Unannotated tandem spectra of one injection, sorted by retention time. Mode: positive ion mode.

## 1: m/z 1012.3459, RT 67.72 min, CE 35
[566.1054,16]; [607.1502,12]; [641.1373,11]; [695.1467,4]; [736.1924,9]; [770.1772,6]; [789.8572,5]; [796.2744,13]; [808.2746,50]; [865.2977,17]; [883.3080,100]; [937.3172,22]; [994.3342,7]

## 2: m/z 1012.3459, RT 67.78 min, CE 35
[566.1035,13]; [607.1498,11]; [614.3128,11]; [641.1379,10]; [736.1918,9]; [770.1804,7]; [796.2719,10]; [808.2743,43]; [843.0984,7]; [865.2988,16]; [883.3078,100]; [884.3076,15]; [937.3158,21]; [994.3431,8]

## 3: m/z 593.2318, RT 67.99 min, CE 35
[423.1042,21]; [429.1544,27]; [446.1804,28]; [447.1663,71]; [448.1982,35]; [464.1944,28]; [482.2035,83]; [530.2028,26]; [557.2164,18]; [558.1983,24]; [560.3521,47]; [565.2417,20]; [575.2262,100]; [576.2098,22]

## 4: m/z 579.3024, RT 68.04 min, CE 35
[242.0823,18]; [342.0974,25]; [356.1127,23]; [371.1241,100]; [394.9181,23]; [431.1895,16]; [433.2391,19]; [449.1988,27]; [517.7195,31]; [519.2177,22]; [519.2851,35]; [560.2339,37]; [560.3263,28]; [562.9557,30]

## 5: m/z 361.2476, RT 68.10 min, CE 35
[110.9910,10]; [162.0916,21]; [175.0717,11]; [206.1049,32]; [207.1128,53]; [242.1867,9]; [284.2009,100]; [307.1661,12]; [325.2005,13]; [326.2127,40]; [332.2391,14]; [343.2106,77]; [343.2392,20]; [343.2635,12]

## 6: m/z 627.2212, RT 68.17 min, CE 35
[394.9260,38]; [481.7753,32]; [483.0752,39]; [489.1549,68]; [516.9725,37]; [517.7222,100]; [518.4656,38]; [519.2159,40]; [563.5437,22]; [563.8396,51]; [604.2668,21]; [613.7001,30]; [614.2921,20]; [614.7476,56]

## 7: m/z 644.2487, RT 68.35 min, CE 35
[330.0542,15]; [394.9269,53]; [479.8511,37]; [483.7267,36]; [516.9771,81]; [517.7161,44]; [519.2183,71]; [560.3261,45]; [560.4104,17]; [561.1920,30]; [562.9532,68]; [563.8376,20]; [614.3242,100]; [614.7441,58]

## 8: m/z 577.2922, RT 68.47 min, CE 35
[207.0478,6]; [209.0631,20]; [217.0821,11]; [256.0647,5]; [296.0954,6]; [310.1116,5]; [359.2041,100]; [380.1885,5]; [385.2185,5]; [394.9255,4]; [448.2519,74]; [516.9742,5]; [559.2307,5]; [560.2741,5]

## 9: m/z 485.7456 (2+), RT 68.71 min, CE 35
[403.2148,28]; [467.7356,8]; [476.7414,100]; [516.9760,9]; [517.7187,13]; [562.9597,10]; [673.2304,11]; [750.2032,11]; [789.8148,7]; [847.0861,6]; [962.2537,12]; [964.8350,16]; [966.1151,7]; [967.4208,8]

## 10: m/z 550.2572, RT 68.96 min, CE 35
[274.1040,20]; [277.1619,19]; [279.1587,30]; [394.9194,46]; [403.2043,35]; [404.2096,66]; [405.1982,100]; [423.2190,24]; [481.1372,32]; [483.7244,31]; [518.0933,28]; [518.4659,50]; [518.8434,28]; [519.2156,27]

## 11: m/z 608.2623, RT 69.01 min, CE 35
[401.1867,33]; [404.1903,27]; [419.2000,73]; [450.5060,21]; [461.2113,100]; [480.4901,24]; [481.1406,30]; [517.7230,67]; [518.4661,38]; [519.2144,32]; [520.3499,21]; [548.2448,87]; [559.4569,24]; [560.3253,48]

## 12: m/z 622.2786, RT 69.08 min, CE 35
[475.2258,100]; [476.2292,39]

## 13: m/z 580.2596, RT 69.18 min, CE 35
[300.0722,19]; [368.0982,18]; [385.1244,37]; [404.2310,16]; [410.1086,17]; [411.1033,21]; [427.1353,16]; [433.1867,100]; [434.1901,18]; [450.2135,30]; [561.2440,12]; [562.2299,74]; [562.9559,12]; [563.2339,15]

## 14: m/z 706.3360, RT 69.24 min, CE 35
[394.9069,78]; [483.7218,48]; [517.5971,35]; [517.7238,72]; [518.8351,36]; [519.2110,100]; [520.3394,32]; [561.2009,66]; [563.8329,56]; [610.5757,48]; [613.7002,40]; [614.2968,61]; [614.7476,87]; [673.2219,60]

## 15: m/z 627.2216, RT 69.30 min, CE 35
[238.2179,17]; [479.2272,29]; [479.8531,21]; [516.2281,20]; [517.5987,18]; [518.4689,31]; [518.8411,27]; [519.2139,66]; [561.1981,51]; [563.8350,33]; [610.5635,27]; [613.6962,18]; [614.3010,100]; [614.7449,36]

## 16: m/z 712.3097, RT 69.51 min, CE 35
[238.0712,16]; [256.0818,12]; [274.0926,38]; [403.2059,100]; [404.2090,31]; [421.2162,41]; [422.2197,11]; [628.2710,42]; [629.2753,23]; [658.2830,12]; [659.2850,8]; [676.2933,11]; [694.3045,79]; [695.3078,29]

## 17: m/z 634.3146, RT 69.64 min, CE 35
[209.0627,26]; [238.0529,16]; [313.0846,18]; [359.2033,77]; [360.2065,40]; [385.2191,17]; [386.2226,10]; [402.2452,27]; [403.2485,14]; [488.2450,13]; [505.2724,100]; [506.2754,48]; [559.2839,10]; [614.3145,10]

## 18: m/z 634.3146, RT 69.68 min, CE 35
[189.8993,24]; [394.9253,37]; [481.1340,46]; [483.7235,34]; [507.2753,43]; [516.2373,24]; [516.9731,51]; [517.7184,37]; [518.0878,30]; [518.8361,28]; [560.3246,34]; [610.5714,39]; [613.6941,43]; [614.3236,100]

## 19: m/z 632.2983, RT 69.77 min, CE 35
[202.8093,20]; [394.9153,47]; [425.2933,25]; [480.1675,24]; [480.4924,38]; [481.1343,47]; [516.9769,61]; [562.9558,69]; [563.8333,31]; [610.5679,20]; [612.6448,50]; [613.6957,30]; [614.3103,100]; [614.7425,37]

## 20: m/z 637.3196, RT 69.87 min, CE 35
[425.3078,32]; [480.4913,36]; [506.2743,37]; [507.2758,100]; [508.2704,68]; [518.4695,35]; [519.5835,38]; [520.7197,44]; [560.3255,57]; [561.1982,78]; [562.0713,76]; [610.5733,41]; [614.3007,31]; [614.7401,36]

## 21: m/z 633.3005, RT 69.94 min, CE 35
[394.9250,51]; [479.8561,30]; [481.1408,23]; [516.9781,56]; [519.2113,69]; [519.5899,36]; [520.3416,28]; [560.7662,26]; [561.1981,63]; [562.0726,27]; [563.8372,23]; [564.2810,27]; [612.6506,44]; [614.3245,100]

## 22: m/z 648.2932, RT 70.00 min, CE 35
[480.4905,28]; [481.1341,56]; [516.9754,52]; [517.7216,76]; [518.0960,35]; [518.8412,27]; [519.2151,68]; [560.3262,36]; [562.0760,68]; [562.9543,72]; [612.6506,50]; [614.3023,100]; [614.7447,52]; [615.2756,26]

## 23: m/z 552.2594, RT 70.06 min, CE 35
[403.2040,39]; [404.2071,63]; [405.1959,100]; [423.2098,10]; [425.2817,7]; [481.1355,13]; [483.7211,7]; [513.7425,5]; [516.9755,14]; [517.7186,18]; [518.8373,6]; [520.7153,7]; [548.0106,4]

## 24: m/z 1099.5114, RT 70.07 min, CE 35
[394.9267,33]; [517.7213,100]; [519.2142,92]; [552.8530,55]; [562.0757,82]; [563.8403,52]; [610.5692,40]; [612.6503,48]; [614.3180,70]; [614.7432,63]; [789.8000,44]; [846.0689,39]; [962.2523,76]; [967.4353,68]

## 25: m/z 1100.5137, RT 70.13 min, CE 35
[481.1366,40]; [483.7261,40]; [516.9754,62]; [560.3231,59]; [562.9586,48]; [563.8337,37]; [612.6473,48]; [614.2974,100]; [614.7433,59]; [747.1033,62]; [789.8170,36]; [846.0698,37]; [847.0807,34]; [959.6801,60]

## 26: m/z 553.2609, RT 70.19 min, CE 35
[394.9024,66]; [404.2074,36]; [405.1957,27]; [406.2009,100]; [425.2791,52]; [480.4931,31]; [483.0721,39]; [516.2358,33]; [516.9755,56]; [517.4673,26]; [518.0934,24]; [518.4633,32]; [519.2127,88]; [527.0746,22]

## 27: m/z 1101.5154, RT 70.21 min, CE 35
[394.9127,27]; [425.2915,35]; [483.0751,34]; [516.9727,54]; [518.8388,24]; [562.0746,40]; [563.8367,39]; [612.6489,52]; [614.3016,100]; [614.7410,39]; [615.7936,28]; [674.4988,24]; [962.2487,60]; [967.4014,26]

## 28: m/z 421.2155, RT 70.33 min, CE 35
[403.2058,100]

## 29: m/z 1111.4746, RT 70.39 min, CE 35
[394.9126,73]; [479.8520,32]; [482.0966,32]; [517.7197,100]; [518.0960,36]; [561.6475,33]; [562.0757,78]; [613.6924,48]; [673.2280,65]; [747.0892,58]; [748.6439,40]; [789.8061,87]; [962.2575,99]; [1105.7225,38]

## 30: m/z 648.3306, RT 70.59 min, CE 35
[223.0783,15]; [327.1004,10]; [341.2469,12]; [342.2511,7]; [373.2191,91]; [374.2225,58]; [399.2350,9]; [416.2615,16]; [417.2641,11]; [519.2885,100]; [520.2917,69]; [573.2989,8]; [574.3022,7]; [614.2834,10]

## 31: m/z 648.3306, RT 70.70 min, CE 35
[223.0790,7]; [327.1010,5]; [341.2476,11]; [373.2202,69]; [399.2356,8]; [416.2628,15]; [519.2903,100]; [573.3019,7]

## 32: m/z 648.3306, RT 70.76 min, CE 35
[373.2209,22]; [374.2234,60]; [417.2653,11]; [481.1386,14]; [483.7260,10]; [516.9769,20]; [517.7209,27]; [519.2197,11]; [519.2919,24]; [520.2940,100]; [562.0765,18]; [562.9541,21]; [612.6553,12]; [614.3068,29]

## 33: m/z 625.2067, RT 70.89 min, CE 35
[299.0932,6]; [351.0872,9]; [394.9178,6]; [403.2056,100]; [404.2090,22]; [425.2954,5]; [481.1344,7]; [487.1393,26]; [516.9771,9]; [517.7206,9]; [519.2150,9]; [562.0791,7]; [610.5712,4]; [614.3117,17]

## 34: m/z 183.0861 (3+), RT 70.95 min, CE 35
[141.9586,80]; [147.0652,49]; [149.2929,7]; [165.0757,100]; [251.8368,8]; [394.9138,15]; [425.3083,9]; [480.1761,7]; [483.7268,12]; [516.9746,17]; [517.7196,22]; [517.8413,6]; [518.8394,16]; [519.2173,18]

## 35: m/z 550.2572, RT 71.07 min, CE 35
[372.2181,4]; [403.2054,32]; [404.2086,56]; [405.1976,100]; [422.2193,6]; [423.2103,12]; [477.2260,13]; [483.7249,6]; [519.2177,6]

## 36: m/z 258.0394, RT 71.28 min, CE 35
[96.0279,14]; [116.9676,15]; [121.9065,18]; [121.9095,16]; [121.9260,14]; [129.0129,15]; [239.0751,14]; [239.0829,15]; [239.1398,21]; [239.1830,100]; [239.2092,14]; [240.7625,14]; [241.0286,16]; [247.7352,15]

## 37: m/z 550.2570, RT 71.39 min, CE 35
[403.2053,100]; [421.2159,9]; [475.2271,5]

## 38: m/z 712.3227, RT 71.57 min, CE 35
[394.9201,30]; [450.5097,34]; [480.4983,31]; [516.9756,57]; [517.7171,57]; [519.2146,77]; [559.4629,27]; [560.3272,42]; [562.9572,61]; [565.2750,100]; [610.5678,29]; [612.6510,28]; [614.3065,86]; [675.7535,38]

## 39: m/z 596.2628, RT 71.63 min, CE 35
[404.2090,10]; [489.2067,12]; [517.7219,5]; [521.2339,5]; [564.2392,100]

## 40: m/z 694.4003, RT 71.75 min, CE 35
[425.3070,35]; [480.4953,35]; [516.9774,69]; [517.7239,100]; [519.2170,73]; [552.9005,52]; [560.3260,62]; [561.1989,67]; [562.9562,55]; [612.6489,67]; [614.2867,73]; [614.7438,40]; [675.7526,53]; [677.0386,35]

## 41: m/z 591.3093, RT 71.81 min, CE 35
[307.1486,26]; [373.2192,66]; [462.2692,62]; [479.8538,48]; [483.7245,43]; [516.9743,74]; [518.4626,49]; [519.2131,100]; [526.3262,32]; [560.3307,56]; [560.4565,23]; [561.2021,28]; [561.6512,32]; [562.9568,73]

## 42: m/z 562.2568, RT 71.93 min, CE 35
[415.2056,100]; [416.1896,5]; [433.2165,56]; [487.2271,11]

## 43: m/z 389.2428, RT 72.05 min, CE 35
[112.0237,100]; [112.0269,60]; [117.8854,65]; [125.9761,79]; [132.1715,61]; [243.8633,77]; [361.9931,58]; [362.1237,63]; [362.1858,68]; [377.3002,57]

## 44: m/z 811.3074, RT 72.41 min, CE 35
[483.7217,35]; [516.9777,58]; [517.7231,79]; [519.2153,82]; [520.7170,43]; [561.1992,58]; [562.9557,66]; [613.6916,44]; [614.3141,72]; [614.7504,47]; [677.0253,47]; [691.1008,100]; [751.7913,38]; [789.8237,64]

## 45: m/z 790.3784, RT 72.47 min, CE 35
[394.9287,57]; [516.9749,64]; [517.7195,60]; [518.4597,30]; [561.1949,27]; [562.9550,67]; [610.5695,37]; [612.6536,43]; [613.6960,27]; [614.3203,27]; [677.0189,52]; [691.1126,100]; [747.0973,50]; [750.2126,49]

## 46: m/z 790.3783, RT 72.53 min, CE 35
[394.9237,46]; [517.7225,45]; [518.4669,41]; [519.2140,92]; [560.3267,55]; [561.1964,60]; [610.5715,38]; [614.3017,28]; [614.7424,68]; [615.7926,32]; [675.7532,47]; [691.1037,100]; [747.0924,57]; [750.2095,32]

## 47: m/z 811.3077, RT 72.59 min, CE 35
[394.9182,45]; [479.8540,41]; [516.9774,50]; [517.7195,100]; [519.2154,98]; [519.5863,36]; [552.8716,52]; [561.2004,56]; [563.8394,47]; [613.7007,34]; [614.3287,88]; [614.7473,47]; [691.1165,80]; [750.2089,86]

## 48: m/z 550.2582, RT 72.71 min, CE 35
[403.2056,100]; [421.2163,10]; [475.2277,6]

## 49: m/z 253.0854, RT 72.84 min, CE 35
[151.0389,9]; [253.0855,100]

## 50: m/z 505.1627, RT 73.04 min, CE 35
[151.0682,25]; [256.1180,24]; [256.1838,23]; [260.7312,38]; [376.1962,100]; [394.9629,36]; [417.3292,26]; [425.2991,44]; [452.3651,24]; [467.4874,40]; [480.8078,38]; [480.9201,42]; [483.0732,50]; [483.7236,66]

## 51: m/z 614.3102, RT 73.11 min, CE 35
[167.9949,18]; [258.9752,15]; [381.1326,30]; [425.2984,35]; [482.0793,14]; [482.4233,18]; [517.7213,73]; [519.2151,61]; [544.6102,15]; [560.3270,40]; [561.2026,48]; [610.5748,38]; [612.6534,25]; [614.3128,100]

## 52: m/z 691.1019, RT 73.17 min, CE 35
[449.9543,29]; [474.2109,30]; [516.2372,34]; [516.9760,83]; [517.7197,100]; [519.2147,87]; [543.2292,93]; [562.9529,69]; [563.8323,47]; [610.5713,38]; [612.6495,34]; [614.3335,98]; [675.7540,57]; [677.0223,62]

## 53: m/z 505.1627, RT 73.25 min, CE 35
[176.8561,10]; [198.2322,11]; [205.0332,17]; [253.0865,48]; [253.1200,10]; [356.7997,19]; [357.6564,18]; [376.1949,100]; [422.1400,12]; [422.2031,13]; [422.3232,18]; [425.3019,31]; [428.4900,15]; [468.9539,15]

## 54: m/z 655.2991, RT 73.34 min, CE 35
[482.1043,25]; [516.2275,20]; [516.9777,43]; [517.0927,14]; [517.7230,41]; [517.9755,13]; [520.3353,20]; [561.2017,39]; [561.6467,19]; [562.0771,39]; [562.9594,29]; [610.5763,21]; [614.3116,100]; [614.7421,49]

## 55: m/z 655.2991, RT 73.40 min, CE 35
[425.2833,50]; [483.7212,39]; [514.3473,21]; [517.7228,45]; [518.8394,35]; [519.2141,100]; [519.9607,26]; [560.3279,62]; [562.0743,57]; [610.5757,50]; [614.0753,25]; [614.3043,82]; [614.7418,54]; [637.6683,16]

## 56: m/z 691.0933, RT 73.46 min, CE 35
[449.9417,19]; [450.5092,22]; [479.8640,26]; [517.7195,52]; [518.0925,20]; [519.2175,76]; [520.2229,17]; [527.0758,18]; [560.3235,43]; [562.0707,34]; [612.6473,34]; [613.6976,28]; [614.3102,100]; [614.7454,52]

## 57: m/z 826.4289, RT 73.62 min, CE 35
[483.3263,26]; [500.3534,24]; [501.3370,72]; [566.3657,16]; [568.3781,34]; [584.3741,16]; [612.3694,100]; [630.3797,40]; [648.3910,41]; [687.3859,14]; [691.1147,12]; [746.4212,21]; [790.4141,47]; [808.4237,91]

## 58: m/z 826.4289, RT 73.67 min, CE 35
[483.3254,21]; [500.3541,27]; [501.3357,74]; [502.3407,21]; [566.3638,22]; [568.3802,31]; [612.3702,100]; [613.3720,33]; [630.3815,40]; [648.3903,46]; [746.4255,19]; [790.4150,60]; [808.4243,96]; [809.4263,33]

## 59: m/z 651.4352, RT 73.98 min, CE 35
[271.0610,29]; [516.9741,37]; [519.2156,69]; [519.5912,30]; [520.1227,42]; [562.0753,48]; [562.9581,34]; [601.4028,33]; [610.5676,26]; [612.6494,41]; [614.3326,52]; [615.8038,28]; [633.4289,100]; [634.4319,29]

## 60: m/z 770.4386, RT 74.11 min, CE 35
[480.4904,26]; [481.7802,27]; [516.9767,62]; [517.7212,71]; [518.8462,29]; [519.5912,33]; [563.8355,30]; [579.0159,25]; [610.5664,29]; [612.6526,61]; [614.3135,100]; [614.7451,57]; [691.0964,36]; [750.2148,43]

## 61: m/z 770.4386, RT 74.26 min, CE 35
[450.5067,38]; [481.7784,29]; [483.7260,37]; [516.9749,52]; [517.7188,82]; [518.0893,31]; [518.4675,52]; [562.9542,48]; [564.7250,36]; [612.6494,37]; [614.3362,57]; [614.7504,36]; [677.0189,32]; [691.1300,100]

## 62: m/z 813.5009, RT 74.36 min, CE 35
[517.7173,55]; [518.8394,50]; [519.2144,100]; [552.8655,63]; [560.3220,59]; [562.9558,93]; [563.8430,42]; [612.6508,77]; [614.2957,69]; [614.3624,61]; [677.0199,64]; [691.0782,55]; [691.1555,43]; [748.6420,55]

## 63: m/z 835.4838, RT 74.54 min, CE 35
[483.0779,36]; [516.9766,63]; [517.7200,100]; [518.4712,47]; [519.2150,77]; [561.2009,57]; [562.0764,45]; [562.9526,56]; [614.2726,59]; [677.0255,43]; [691.0905,69]; [747.0959,64]; [748.6525,59]; [750.2088,75]

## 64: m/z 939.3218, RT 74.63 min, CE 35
[481.7803,31]; [483.7267,27]; [516.9772,69]; [517.7218,74]; [518.0908,36]; [518.4621,28]; [562.9530,51]; [610.5712,41]; [612.6526,67]; [614.2951,100]; [614.7440,55]; [691.0815,90]; [747.0966,70]; [750.2066,70]

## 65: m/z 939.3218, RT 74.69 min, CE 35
[449.6609,22]; [481.7795,25]; [483.7270,27]; [520.7170,26]; [563.8373,24]; [610.5722,33]; [614.3351,100]; [635.1946,31]; [673.2151,39]; [691.1247,81]; [748.6505,40]; [750.2120,36]; [839.1747,21]; [843.1061,68]

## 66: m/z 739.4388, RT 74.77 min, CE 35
[479.8522,28]; [480.1761,27]; [481.7776,28]; [483.7220,29]; [516.9749,54]; [518.8433,28]; [560.3244,45]; [562.9532,67]; [610.5709,26]; [614.3018,100]; [614.7427,60]; [671.9631,24]; [675.7579,26]; [677.0250,43]

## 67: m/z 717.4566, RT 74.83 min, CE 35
[409.2716,69]; [410.2774,44]; [516.9762,36]; [517.7219,70]; [519.2168,63]; [561.2003,41]; [562.9509,37]; [563.8390,27]; [569.3101,46]; [570.3119,62]; [613.6977,24]; [614.3021,100]; [677.0296,44]; [691.0410,23]

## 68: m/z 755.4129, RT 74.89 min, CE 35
[483.0742,23]; [516.9748,52]; [518.4654,17]; [519.2137,58]; [520.3388,18]; [560.3240,33]; [562.9570,61]; [563.8332,23]; [612.6480,42]; [614.2726,100]; [614.7473,25]; [615.7932,26]; [691.0483,30]; [748.6484,25]

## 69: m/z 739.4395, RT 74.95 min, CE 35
[381.2143,95]; [483.7245,53]; [516.9760,97]; [517.7247,40]; [518.4662,42]; [519.2136,83]; [559.4474,39]; [561.1990,71]; [562.9561,62]; [563.8375,44]; [614.2787,39]; [614.3398,45]; [614.7430,41]; [691.0963,100]

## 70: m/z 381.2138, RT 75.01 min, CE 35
[102.9492,81]; [106.1084,60]; [126.1631,85]; [129.9760,56]; [138.1532,89]; [168.7921,80]; [188.7941,63]; [194.9201,55]; [194.9337,53]; [205.9799,70]; [270.2035,52]; [291.2605,70]; [325.1759,100]; [342.7320,54]

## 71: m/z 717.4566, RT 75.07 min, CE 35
[409.2734,53]; [410.2785,100]; [516.9749,34]; [517.7222,41]; [560.3245,27]; [562.0775,43]; [570.3105,70]; [571.3076,35]; [610.5695,33]; [612.6673,29]; [613.6976,29]; [614.2604,28]; [675.7545,35]; [691.0677,53]

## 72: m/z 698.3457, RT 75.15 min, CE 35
[391.2630,46]; [479.8517,37]; [482.1001,41]; [483.0770,36]; [517.7193,100]; [519.2120,58]; [520.3301,34]; [562.0742,65]; [562.9556,85]; [610.5626,47]; [612.6491,66]; [614.2828,50]; [614.7345,36]; [677.0259,51]

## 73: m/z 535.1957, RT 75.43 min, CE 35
[177.0545,25]; [179.8355,11]; [299.2628,15]; [304.2734,19]; [341.1345,14]; [373.0635,11]; [373.0951,13]; [373.1286,100]; [448.5320,17]; [489.0611,28]; [491.0738,22]; [517.7222,58]; [518.1004,28]; [531.9416,12]

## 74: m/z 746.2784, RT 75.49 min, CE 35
[482.1072,22]; [483.7245,23]; [516.9756,60]; [518.4680,33]; [519.2130,51]; [561.1996,26]; [562.0787,46]; [563.8365,40]; [612.6508,51]; [614.3211,100]; [614.7456,62]; [675.7514,51]; [677.0260,23]; [691.1254,32]

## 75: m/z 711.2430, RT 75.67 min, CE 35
[394.9017,28]; [516.9800,45]; [517.1844,37]; [517.7220,92]; [518.8434,51]; [552.8965,34]; [561.2015,36]; [562.0745,69]; [563.8369,29]; [610.5715,43]; [614.2955,100]; [614.7440,69]; [677.0232,55]; [691.0922,56]

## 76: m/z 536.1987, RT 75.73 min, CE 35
[323.8895,12]; [373.1301,20]; [386.1789,100]; [394.7603,11]; [419.2049,17]; [479.8515,20]; [481.7828,15]; [483.0759,13]; [516.9781,28]; [517.8403,10]; [518.8409,13]; [519.2169,46]; [519.5844,21]; [520.0887,11]

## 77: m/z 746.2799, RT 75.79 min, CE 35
[483.7235,38]; [516.9739,100]; [518.0876,31]; [518.8386,32]; [560.3259,64]; [563.8378,54]; [613.6953,39]; [614.2766,36]; [614.3499,44]; [614.7468,37]; [675.7485,50]; [677.0251,39]; [691.0685,32]; [691.1332,42]

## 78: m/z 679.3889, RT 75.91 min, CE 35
[373.4233,37]; [516.9785,77]; [517.7189,53]; [518.8434,52]; [520.0851,34]; [520.3392,48]; [614.3061,100]; [614.7385,71]; [615.7968,53]; [671.9658,39]; [674.4094,27]; [674.4756,32]; [675.7531,63]; [677.0222,67]

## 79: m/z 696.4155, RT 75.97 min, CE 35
[479.8552,31]; [483.7238,28]; [516.9775,73]; [517.7219,36]; [519.2169,81]; [520.0790,28]; [520.3369,28]; [560.3237,59]; [561.2010,40]; [562.9543,63]; [612.6481,34]; [614.7403,75]; [677.0272,43]; [691.1204,100]

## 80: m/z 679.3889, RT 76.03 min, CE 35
[275.9843,16]; [496.7774,17]; [501.2583,18]; [516.2318,25]; [516.9758,63]; [517.7211,88]; [519.2148,74]; [520.7163,24]; [610.5706,27]; [612.6475,53]; [613.6954,34]; [614.3312,100]; [614.7444,79]; [615.7979,23]

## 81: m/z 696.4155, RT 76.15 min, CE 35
[394.9252,33]; [479.8492,33]; [516.9802,59]; [517.7228,100]; [519.2094,32]; [560.3248,57]; [561.1967,37]; [562.9570,61]; [610.5711,48]; [614.3053,51]; [614.7425,63]; [671.9660,36]; [677.0290,82]; [691.0872,89]

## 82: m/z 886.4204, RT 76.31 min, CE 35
[480.1696,25]; [483.0736,27]; [483.7249,31]; [516.2303,28]; [516.9767,63]; [517.7183,70]; [518.8424,26]; [561.2020,45]; [562.0753,53]; [562.9554,63]; [614.7429,39]; [671.9659,27]; [691.0974,100]; [839.1608,33]

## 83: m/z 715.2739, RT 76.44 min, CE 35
[394.9046,56]; [483.7255,29]; [516.9760,39]; [517.7222,92]; [519.2131,84]; [560.3231,41]; [561.1989,68]; [562.9551,89]; [614.2911,66]; [614.7430,70]; [620.0131,26]; [675.7527,50]; [677.0289,41]; [691.0756,100]

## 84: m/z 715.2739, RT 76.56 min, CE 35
[394.9258,33]; [482.1034,43]; [516.9773,75]; [519.2172,43]; [520.7220,30]; [559.4626,30]; [560.3257,33]; [562.9561,100]; [569.3051,39]; [582.8409,30]; [614.3215,50]; [677.0240,58]; [679.1721,29]; [691.1097,52]

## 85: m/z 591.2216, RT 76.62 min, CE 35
[203.1068,31]; [247.0607,100]; [327.1595,74]; [394.9154,54]; [450.5099,26]; [516.9764,36]; [517.0950,21]; [518.0946,29]; [518.8412,35]; [519.2153,81]; [520.3506,26]; [560.3240,52]; [562.0760,59]; [563.8345,30]

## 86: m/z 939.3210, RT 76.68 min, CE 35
[394.9210,44]; [518.0925,28]; [518.4642,39]; [560.3198,18]; [562.0737,62]; [614.3137,100]; [614.7405,63]; [677.0182,26]; [750.2141,45]; [817.7957,16]; [841.1287,20]; [843.1017,40]; [847.0918,24]; [854.0184,18]

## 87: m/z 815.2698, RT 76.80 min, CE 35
[394.9200,82]; [516.9763,66]; [518.4631,53]; [518.8406,56]; [519.2158,74]; [520.7192,35]; [520.9698,29]; [560.3231,77]; [561.6315,27]; [562.0721,100]; [677.0247,69]; [691.1004,87]; [691.3431,28]; [750.2071,100]

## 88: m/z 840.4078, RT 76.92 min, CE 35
[394.9222,25]; [560.3260,27]; [561.2035,24]; [562.0812,32]; [614.3166,100]; [614.7433,41]; [673.2248,48]; [674.4869,24]; [675.7607,41]; [677.0234,46]; [691.1057,41]; [711.3683,52]; [747.0866,46]; [750.2078,60]

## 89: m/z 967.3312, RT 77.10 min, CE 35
[394.9247,41]; [483.7231,48]; [518.0937,44]; [518.4656,58]; [560.3258,64]; [561.1989,47]; [610.5717,48]; [614.3003,35]; [614.3332,35]; [677.0276,65]; [750.2104,80]; [843.1095,100]; [959.6872,74]; [962.2582,63]

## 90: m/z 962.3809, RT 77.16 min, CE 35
[394.9136,58]; [482.1024,33]; [516.7268,30]; [516.9758,73]; [519.2166,81]; [562.0759,39]; [562.9531,100]; [610.5759,44]; [614.7387,62]; [675.7582,43]; [677.0284,47]; [691.0899,30]; [846.0709,33]; [959.6853,63]

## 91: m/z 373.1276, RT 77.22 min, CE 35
[105.1231,13]; [184.0605,23]; [187.0754,47]; [205.0860,100]; [222.1398,13]; [234.1115,25]; [256.7239,15]; [258.3142,12]; [279.2318,20]; [300.9771,13]; [313.1780,19]; [341.2241,23]; [356.2220,25]; [368.4412,12]

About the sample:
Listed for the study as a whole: Petroselinum crispum, blank sample
Mass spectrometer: LTQ-FT (Thermo Fisher Scientific)
Run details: treatment: cultivation shelf grown; organism: Petroselinum crispum; cultivar: Paramount; tissue: root
Data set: LC-MS analysis of parsley
Accession: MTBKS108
